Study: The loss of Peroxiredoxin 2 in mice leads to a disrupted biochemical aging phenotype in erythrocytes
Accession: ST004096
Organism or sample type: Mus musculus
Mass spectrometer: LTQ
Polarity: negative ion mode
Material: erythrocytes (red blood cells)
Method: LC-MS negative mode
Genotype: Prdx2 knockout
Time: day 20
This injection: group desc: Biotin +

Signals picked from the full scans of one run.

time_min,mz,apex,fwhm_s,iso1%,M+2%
0.82,312.0,2.5e3,3,-,-
0.82,218.1,2.0e3,8,-,-
0.82,365.5,2.0e3,4,-,-
0.82,502.6,1.3e3,4,-,-
0.83,264.1,1.9e3,4,-,-
0.83,206.1,1.7e3,7,-,-
0.83,175.1,6.3e3,10,-,-
0.83,217.0,2.6e3,6,-,-
0.83,351.2,2.1e3,4,-,-
0.84,333.2,1.7e3,3,-,-
0.85,194.1,2.0e3,4,-,-
0.85,193.1,1.8e3,2,-,-
0.86,360.2,2.7e3,1,-,-
0.86,286.2,2.2e3,3,-,-
0.86,300.7,1.8e3,3,-,-
0.87,210.0,2.7e3,2,-,-
0.87,278.3,2.1e3,4,-,-
0.87,204.0,1.7e3,6,-,-
0.87,386.7,1.5e3,2,-,-
0.88,321.4,1.4e3,1,-,-
0.88,234.3,1.3e3,4,-,-
0.89,643.1,3.7e3,2,20,-
0.89,558.2,3.3e3,2,18,-
0.89,310.2,1.4e3,4,-,-
0.89,320.7,1.5e3,8,-,-
0.89,645.1,1.3e3,3,-,-
0.89,326.3,1.3e3,2,-,-
0.90,363.7,1.4e3,3,-,-
0.92,116.2,6.3e3,6,-,-
0.92,543.9,2.5e3,6,-,-
0.92,126.2,2.3e3,13,-,-
0.92,301.1,1.5e3,4,-,-
0.94,536.1,1.4e3,4,-,-
0.95,263.9,7.4e3,2,-,-
0.95,360.0,2.2e3,3,26,-
0.95,221.0,1.9e3,5,-,-
0.95,224.1,3.3e3,3,-,-
0.96,280.6,1.9e3,5,-,-
0.97,344.3,1.7e3,5,-,-
0.98,335.2,1.3e3,2,-,-
0.98,228.2,2.9e3,6,-,-
0.98,267.2,2.2e3,7,-,-
0.98,366.6,1.6e3,8,-,-
0.99,487.0,2.0e3,4,-,-
1.01,156.2,2.8e3,21,-,-
1.02,524.2,1.5e3,2,-,-
1.03,320.4,2.0e3,4,-,-
1.04,300.9,1.6e3,8,-,-
1.04,364.2,3.7e3,6,37,-
1.04,200.2,2.8e3,5,-,-
1.04,111.1,2.1e3,4,-,-
1.04,202.0,1.6e3,3,-,-
1.05,224.1,3.6e3,2,-,-
1.05,244.3,1.5e3,8,-,-
1.06,434.1,1.3e3,2,-,-
1.08,250.6,1.4e3,4,-,-
1.09,160.2,2.3e3,17,-,-
1.10,514.9,1.9e3,3,-,-
1.10,499.1,1.8e3,1,-,-
1.10,247.0,1.5e3,5,-,-
1.10,330.9,1.3e3,4,-,-
1.11,167.1,8.5e3,3,-,-
1.11,325.0,4.4e3,4,-,-
1.11,341.1,2.2e3,4,-,-
1.11,327.0,2.2e3,6,-,-
1.11,363.1,1.6e3,4,-,-
1.11,330.6,1.5e3,10,-,-
1.12,212.3,7.1e3,3,-,-
1.12,338.1,5.0e3,3,29,17
1.12,326.1,1.7e3,2,-,-
1.12,329.2,1.4e3,4,-,-
1.13,148.1,7.1e3,3,-,-
1.13,423.0,3.4e3,2,12,24
1.13,235.0,3.2e3,5,-,-
1.13,196.1,2.5e3,4,-,-
1.13,193.1,2.0e3,6,-,-
1.13,194.1,1.9e3,4,-,-
1.13,251.1,1.6e3,6,-,-
1.15,334.7,1.4e3,4,-,-
1.16,316.5,1.5e3,12,-,-
1.17,381.0,3.6e3,2,22,11
1.17,244.2,1.9e3,1,-,-
1.17,298.5,1.4e3,8,-,-
1.17,259.0,1.3e3,7,-,-
1.19,239.1,2.4e3,10,-,-
1.20,271.2,1.6e3,10,-,-
1.20,120.3,2.9e3,16,-,-
1.21,235.0,2.3e3,2,-,-
1.21,226.1,1.5e3,6,-,-
1.23,320.4,2.5e3,3,35,-
1.25,528.1,2.2e3,2,28,-
1.26,293.1,2.7e3,2,-,-
1.26,748.2,1.9e3,2,-,-
1.26,566.2,1.5e3,4,-,-
1.26,328.1,1.4e3,3,-,-
1.27,214.1,5.1e3,3,-,-
1.27,326.2,2.5e3,3,-,-
1.27,246.1,1.7e3,4,-,-
1.27,252.0,1.6e3,4,-,-
1.27,360.3,1.5e3,3,-,-
1.27,327.1,1.3e3,9,-,-
1.28,181.1,3.7e3,7,-,-
1.28,215.1,2.8e3,7,-,-
1.28,355.0,2.0e3,3,-,-
1.28,268.1,1.4e3,4,-,-
1.28,286.4,1.3e3,4,-,-
1.29,120.3,2.7e3,4,-,-
1.29,359.2,2.0e3,3,-,-
1.29,351.3,1.5e3,5,-,-
1.29,328.9,1.5e3,10,-,-
1.29,264.1,1.4e3,4,-,-
1.30,696.2,1.5e3,2,-,-
1.31,280.3,1.4e3,6,-,-
1.32,683.8,4.2e3,2,41,5
1.32,699.8,4.0e3,2,-,-
1.32,540.1,4.0e3,1,20,-
1.32,682.0,3.5e3,1,37,-
1.32,698.8,3.2e3,1,-,-
1.32,745.4,2.9e3,1,-,-
1.32,759.8,2.2e3,3,33,-
1.32,694.2,1.9e3,2,-,-
1.32,679.2,1.8e3,3,18,-
1.32,701.8,1.7e3,2,46,-
1.32,757.1,1.7e3,3,-,-
1.32,757.6,1.6e3,2,-,-
1.32,665.9,1.5e3,2,-,-
1.32,692.2,3.9e3,2,25,-
1.32,707.5,1.4e3,2,-,-
1.33,350.2,1.6e3,2,-,-
1.34,274.2,9.4e3,2,14,-
1.34,224.1,6.4e3,2,-,-
1.35,204.2,1.4e3,17,-,-
1.36,246.9,1.5e3,7,-,-
1.37,375.3,1.6e3,2,-,-
1.37,466.1,1.6e3,2,31,26
1.37,326.6,1.4e3,5,-,-
1.38,144.3,5.7e3,11,-,-
1.38,407.0,5.0e3,1,-,-
1.38,329.4,1.9e3,5,-,-
1.38,244.2,1.8e3,4,-,-
1.38,222.9,8.6e3,2,-,-
1.38,280.2,1.3e3,2,-,-
1.39,218.1,1.5e4,2,-,-
1.39,219.1,4.0e3,8,-,-
1.41,222.2,3.7e3,3,-,-
1.41,217.0,2.8e3,4,-,-
1.41,268.1,2.7e3,2,-,-
1.41,420.2,2.4e3,1,-,-
1.41,266.5,2.2e3,2,-,-
1.41,289.2,2.0e3,3,-,-
1.41,459.1,2.0e3,2,-,-
1.41,388.7,1.7e3,3,-,-
1.41,376.3,1.5e3,2,-,-
1.41,226.4,1.4e3,3,-,-
1.41,194.2,6.5e3,3,-,-
1.41,267.0,5.9e3,3,-,-
1.41,402.3,2.6e3,3,-,-
1.41,316.9,2.2e3,2,-,-
1.41,372.8,1.7e3,10,-,-
1.41,310.2,1.6e3,3,-,-
1.42,130.2,7.8e3,2,-,-
1.42,267.3,2.0e3,8,-,-
1.42,328.2,1.3e3,2,-,-
1.43,216.5,2.5e3,2,-,-
1.43,191.1,1.7e3,5,-,-
1.44,377.0,1.1e4,1,-,-
1.44,160.3,2.5e3,9,-,-
1.44,176.1,2.5e3,3,-,-
1.44,585.9,1.9e3,2,-,-
1.44,286.0,1.8e3,4,-,-
1.44,329.0,1.7e3,3,-,-
1.44,240.2,1.5e3,4,-,-
1.44,308.2,1.4e3,4,-,-
1.44,260.2,1.3e3,8,-,-
1.45,338.4,1.3e3,6,-,-
1.45,545.1,1.3e3,1,-,-
1.46,156.4,2.9e3,5,-,-
1.46,313.0,1.5e3,3,-,-
1.47,244.8,3.1e3,16,-,-
1.47,330.6,1.3e3,10,-,-
1.48,239.1,2.1e3,2,-,-
1.48,328.6,1.6e3,2,-,-
1.48,299.3,1.5e3,7,-,-
1.48,350.7,1.3e3,5,-,-
1.49,261.0,2.2e3,6,-,-
1.50,254.5,1.0e4,2,-,-
1.50,266.5,1.7e3,3,-,-
1.50,270.3,1.6e3,5,-,-
1.51,302.2,2.3e3,3,31,-
1.52,378.1,6.1e3,2,-,-
1.52,182.1,4.7e3,2,-,-
1.53,363.1,5.1e3,3,-,-
1.53,258.6,1.9e3,5,-,-
1.53,316.6,1.7e3,3,-,-
1.54,355.1,2.8e3,2,-,-
1.54,237.1,2.7e3,3,-,-
1.54,240.1,1.9e3,2,-,-
1.54,120.3,3.5e3,10,-,-
1.54,259.1,3.3e3,2,-,-
1.55,293.2,2.2e3,2,-,-
